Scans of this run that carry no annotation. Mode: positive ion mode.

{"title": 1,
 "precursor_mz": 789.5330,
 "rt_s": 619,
 "x": [184.0723,309.2760,310.2832,787.5120,789.5317],
 "RelativeIntensity": [9,4,3,3,100]}

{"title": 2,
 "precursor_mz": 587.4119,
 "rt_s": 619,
 "x": [311.2956,584.3823,584.8820,585.3844,585.8868,587.4114],
 "RelativeIntensity": [5,37,53,31,12,100]}

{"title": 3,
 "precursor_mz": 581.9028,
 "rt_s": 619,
 "x": [133.0843,144.0759,177.1109,283.2610,333.1846],
 "RelativeIntensity": [35,14,42,100,13]}

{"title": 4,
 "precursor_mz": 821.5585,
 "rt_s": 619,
 "x": [133.0845,283.2617,284.2655,821.5604],
 "RelativeIntensity": [2,3,4,100]}

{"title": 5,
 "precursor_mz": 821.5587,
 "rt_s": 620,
 "x": [283.2609,284.2647,821.5577],
 "RelativeIntensity": [5,3,100]}

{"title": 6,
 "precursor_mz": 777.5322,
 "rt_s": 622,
 "x": [133.0882,283.2638,284.2639,520.2589,775.5069,777.5322],
 "RelativeIntensity": [1,4,2,1,1,100]}

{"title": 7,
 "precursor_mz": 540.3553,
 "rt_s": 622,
 "x": [133.0858,144.0763,166.0901,177.1104,188.0992,283.2597,333.1852,419.2244,441.2175,479.3481,497.2777,498.2816,499.2864,540.3552],
 "RelativeIntensity": [4,4,3,4,3,3,4,4,4,4,21,6,3,100]}

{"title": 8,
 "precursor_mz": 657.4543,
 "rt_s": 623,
 "x": [283.2626,284.2645,299.2201,300.2227,309.2784,310.2843,311.2888,518.3455,654.7515,655.0874,655.4283,655.5614,657.4545],
 "RelativeIntensity": [1,1,1,1,1,1,2,1,2,1,1,1,100]}

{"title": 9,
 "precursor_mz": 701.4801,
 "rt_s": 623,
 "x": [133.0867,177.1134,184.0725,213.1071,309.2743,311.2929,699.4543,701.4794],
 "RelativeIntensity": [4,4,11,4,3,4,5,100]}

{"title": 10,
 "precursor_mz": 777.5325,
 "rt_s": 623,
 "x": [133.0832,184.0742,283.2607,284.2630,311.2885,777.5342],
 "RelativeIntensity": [3,3,3,4,3,100]}

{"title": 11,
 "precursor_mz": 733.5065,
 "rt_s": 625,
 "x": [147.0982,184.0716,283.2603,284.2663,730.4733,733.5071],
 "RelativeIntensity": [1,1,3,2,1,100]}

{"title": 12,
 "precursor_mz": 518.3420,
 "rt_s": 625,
 "x": [133.0855,333.1850,363.1653,515.3907,516.3940,518.3408],
 "RelativeIntensity": [5,7,4,86,77,100]}

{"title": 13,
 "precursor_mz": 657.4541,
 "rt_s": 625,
 "x": [283.2600,299.2506,654.7535,655.0919,657.4543],
 "RelativeIntensity": [3,2,3,4,100]}

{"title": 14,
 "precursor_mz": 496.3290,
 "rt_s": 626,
 "x": [133.0873,144.0755,177.1106,221.1399,309.2783,377.2149,481.2588,496.3276],
 "RelativeIntensity": [3,3,3,3,11,5,4,100]}

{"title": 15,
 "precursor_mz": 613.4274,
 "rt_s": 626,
 "x": [310.2872,611.3985,613.4270],
 "RelativeIntensity": [1,1,100]}

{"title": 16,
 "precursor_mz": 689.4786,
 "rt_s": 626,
 "x": [133.0856,283.2614,284.2651,285.2671,685.9595,686.4528,686.9491,689.4797],
 "RelativeIntensity": [1,1,1,1,1,2,1,100]}

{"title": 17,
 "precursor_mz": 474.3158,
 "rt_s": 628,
 "x": [133.0865,144.0744,251.0447,252.0458,307.1100,308.1175,363.1742,364.1745,377.2113,471.3652,472.3687,474.3154],
 "RelativeIntensity": [10,6,25,5,19,5,16,4,6,55,36,100]}

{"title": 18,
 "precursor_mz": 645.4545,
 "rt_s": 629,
 "x": [283.2594,284.2647,389.2190,642.4221,642.9153,645.4554],
 "RelativeIntensity": [1,2,1,1,1,100]}

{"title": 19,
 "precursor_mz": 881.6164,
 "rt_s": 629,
 "x": [177.1130,877.6470,879.5917,881.6162],
 "RelativeIntensity": [2,1,4,100]}

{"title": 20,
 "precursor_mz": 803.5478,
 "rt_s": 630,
 "x": [133.0860,184.0717,309.2753,310.2853,801.5094,803.5496],
 "RelativeIntensity": [2,1,3,3,2,100]}

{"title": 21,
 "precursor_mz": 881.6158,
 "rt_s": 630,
 "x": [134.0909,177.1107,879.6025,881.6158],
 "RelativeIntensity": [1,1,8,100]}

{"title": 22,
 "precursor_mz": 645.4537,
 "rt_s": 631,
 "x": [133.0861,283.2685,642.4192,643.4219,645.4539],
 "RelativeIntensity": [1,1,2,2,100]}

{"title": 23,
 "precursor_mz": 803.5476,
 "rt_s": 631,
 "x": [146.9805,184.0710,283.2604,309.2827,310.2807,801.1869,801.5260,803.5475],
 "RelativeIntensity": [3,4,3,3,5,3,3,100]}

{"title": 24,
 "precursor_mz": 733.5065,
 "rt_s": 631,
 "x": [177.1104,184.0728,283.2649,309.2763,730.1226,733.5078],
 "RelativeIntensity": [6,7,4,10,5,100]}

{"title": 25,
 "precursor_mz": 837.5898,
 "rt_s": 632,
 "x": [133.0860,177.1088,835.2064,835.5677,837.5899],
 "RelativeIntensity": [1,1,1,3,100]}

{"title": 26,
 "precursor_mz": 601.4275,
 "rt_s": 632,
 "x": [373.2185,598.8912,599.4059,601.4272],
 "RelativeIntensity": [1,2,2,100]}

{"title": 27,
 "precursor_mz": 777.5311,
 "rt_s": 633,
 "x": [184.0730,309.2753,521.2898,775.5148,777.5323],
 "RelativeIntensity": [14,6,5,23,100]}

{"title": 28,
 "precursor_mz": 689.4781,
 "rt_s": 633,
 "x": [177.1093,311.2919,687.4521,689.4785],
 "RelativeIntensity": [3,3,4,100]}

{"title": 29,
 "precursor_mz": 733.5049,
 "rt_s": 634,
 "x": [133.0854,184.0711,309.2780,477.2682,731.4816,733.5053],
 "RelativeIntensity": [2,4,2,4,2,100]}

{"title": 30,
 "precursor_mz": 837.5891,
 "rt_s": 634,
 "x": [133.0856,834.5391,835.5721,837.5909],
 "RelativeIntensity": [4,3,34,100]}

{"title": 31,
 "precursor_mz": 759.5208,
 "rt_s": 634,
 "x": [184.0724,756.8287,759.5206],
 "RelativeIntensity": [32,4,100]}

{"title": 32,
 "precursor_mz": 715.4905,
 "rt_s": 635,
 "x": [177.1099,309.2805,310.2814,311.2866,715.4944],
 "RelativeIntensity": [1,1,1,1,100]}

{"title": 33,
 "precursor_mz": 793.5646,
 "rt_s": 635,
 "x": [133.0853,177.1123,309.2805,791.5466,793.5651],
 "RelativeIntensity": [1,1,1,9,100]}

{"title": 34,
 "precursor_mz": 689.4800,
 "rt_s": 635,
 "x": [117.0927,184.0745,191.1279,231.1394,283.2593,433.2396,434.2438,685.7582,685.9711,686.4335,689.4810],
 "RelativeIntensity": [2,1,1,1,1,6,1,1,1,1,100]}

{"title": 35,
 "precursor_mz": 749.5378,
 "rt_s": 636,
 "x": [747.5224,749.5383],
 "RelativeIntensity": [1,100]}

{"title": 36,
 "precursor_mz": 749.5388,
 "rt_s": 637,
 "x": [177.1106,283.2599,747.5203,749.5395],
 "RelativeIntensity": [1,1,2,100]}

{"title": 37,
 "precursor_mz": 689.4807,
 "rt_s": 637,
 "x": [309.2800,433.2437,670.7505,685.9712,689.4795],
 "RelativeIntensity": [4,6,3,3,100]}

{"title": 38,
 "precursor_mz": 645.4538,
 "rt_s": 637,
 "x": [133.0855,309.2795,311.2914,389.2149,390.2123,645.4543],
 "RelativeIntensity": [2,1,1,8,1,100]}

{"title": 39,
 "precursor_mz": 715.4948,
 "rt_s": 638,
 "x": [310.2806,311.2918,715.4938],
 "RelativeIntensity": [5,5,100]}

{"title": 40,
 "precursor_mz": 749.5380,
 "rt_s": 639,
 "x": [133.0887,283.2592,747.5212,749.5382],
 "RelativeIntensity": [6,6,62,100]}

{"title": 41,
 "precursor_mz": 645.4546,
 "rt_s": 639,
 "x": [133.0864,144.0728,177.1106,389.2140,390.2148,642.4380,645.4542],
 "RelativeIntensity": [2,2,3,9,2,3,100]}

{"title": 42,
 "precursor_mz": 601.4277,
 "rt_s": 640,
 "x": [161.0965,309.2761,311.2962,345.1861,346.1927,599.3990,601.4277],
 "RelativeIntensity": [2,2,5,9,3,3,100]}

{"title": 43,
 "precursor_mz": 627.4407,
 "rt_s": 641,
 "x": [188.1008,283.2648,311.2895,345.1978,624.5537,625.4028,625.7277,627.4410],
 "RelativeIntensity": [3,2,3,2,2,3,2,100]}

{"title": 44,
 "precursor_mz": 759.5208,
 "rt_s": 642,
 "x": [184.0729,283.2617,477.2716,756.8262,757.1700,757.4980,759.5195],
 "RelativeIntensity": [22,4,6,5,3,7,100]}

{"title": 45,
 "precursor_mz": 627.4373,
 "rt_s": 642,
 "x": [133.0847,166.0881,213.1072,255.2317,283.2610,284.2666,311.2938,624.5528,625.4081,625.7397,627.4384],
 "RelativeIntensity": [4,4,4,5,7,4,4,4,5,5,100]}

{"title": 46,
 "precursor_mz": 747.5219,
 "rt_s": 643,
 "x": [184.0731,283.2620,284.2631,744.4944,744.9988,745.4983,745.9896,747.5215],
 "RelativeIntensity": [4,5,4,7,4,8,4,100]}

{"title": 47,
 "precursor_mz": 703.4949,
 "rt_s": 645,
 "x": [177.1156,184.0743,700.4700,701.4672,703.4955],
 "RelativeIntensity": [3,6,4,4,100]}

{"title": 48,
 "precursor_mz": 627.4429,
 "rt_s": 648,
 "x": [281.2480,283.2604,345.1887,624.5604,627.4417],
 "RelativeIntensity": [4,5,8,3,100]}

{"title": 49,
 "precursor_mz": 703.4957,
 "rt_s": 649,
 "x": [184.0710,297.2802,309.2764,323.2984,337.2686,447.2553,700.4623,700.9648,701.4619,703.4954],
 "RelativeIntensity": [4,1,4,2,2,4,4,3,4,100]}

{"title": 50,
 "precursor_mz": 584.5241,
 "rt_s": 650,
 "x": [199.1682,227.1991,228.2029,255.2311,256.2343,257.2423,283.2625,284.2654,285.2719,301.1613,311.2924,312.2980,582.6978,584.5232],
 "RelativeIntensity": [23,73,14,100,15,4,75,16,5,14,29,9,4,28]}

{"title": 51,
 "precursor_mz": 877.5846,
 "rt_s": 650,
 "x": [171.1355,172.1455,227.2009,283.2646,877.5859],
 "RelativeIntensity": [5,4,7,4,100]}

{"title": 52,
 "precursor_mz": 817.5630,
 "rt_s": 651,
 "x": [166.0892,283.2628,817.5651],
 "RelativeIntensity": [5,5,100]}

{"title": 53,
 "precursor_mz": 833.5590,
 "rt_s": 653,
 "x": [133.0859,171.1384,172.1410,227.1992,228.2023,311.2908,833.5580],
 "RelativeIntensity": [2,8,3,5,4,3,100]}

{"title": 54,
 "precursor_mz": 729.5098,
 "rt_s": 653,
 "x": [133.0862,184.0740,283.2616,727.4733,727.8065,729.5107],
 "RelativeIntensity": [5,5,5,8,8,100]}

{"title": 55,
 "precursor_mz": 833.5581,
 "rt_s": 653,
 "x": [133.0851,171.1363,227.1993,228.2005,311.2932,312.2922,752.4903,752.9844,797.0087,831.5559,833.5577],
 "RelativeIntensity": [2,3,6,6,11,3,3,2,2,2,100]}

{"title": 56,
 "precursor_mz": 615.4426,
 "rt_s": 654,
 "x": [359.2029,360.2090,612.5388,612.9069,615.4417],
 "RelativeIntensity": [7,3,2,2,100]}

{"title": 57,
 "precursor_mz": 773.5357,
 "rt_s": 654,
 "x": [133.0862,144.0758,166.0916,177.1139,310.2857,377.2139,771.5168,771.8338,773.5363],
 "RelativeIntensity": [7,8,6,5,4,7,5,4,100]}

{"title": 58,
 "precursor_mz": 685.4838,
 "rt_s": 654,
 "x": [283.2632,284.2646,307.2603,311.2938,312.2979,325.2691,327.2856,682.5899,683.4541,683.6096,685.4844],
 "RelativeIntensity": [14,6,3,7,4,4,3,4,4,4,100]}

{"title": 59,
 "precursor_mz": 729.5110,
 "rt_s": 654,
 "x": [133.0871,184.0734,727.4757,727.8087,729.5103],
 "RelativeIntensity": [4,4,7,5,100]}

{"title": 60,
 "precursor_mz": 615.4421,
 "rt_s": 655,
 "x": [171.1370,253.2146,254.2150,359.2042,360.2113,612.5358,613.4224,615.4433],
 "RelativeIntensity": [3,2,2,13,3,2,3,100]}

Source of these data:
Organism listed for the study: Homo sapiens
MS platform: maXis
Material: child mattress dust
Health: no asthma
Data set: Mattress Dust
Keywords: asthma
Accession: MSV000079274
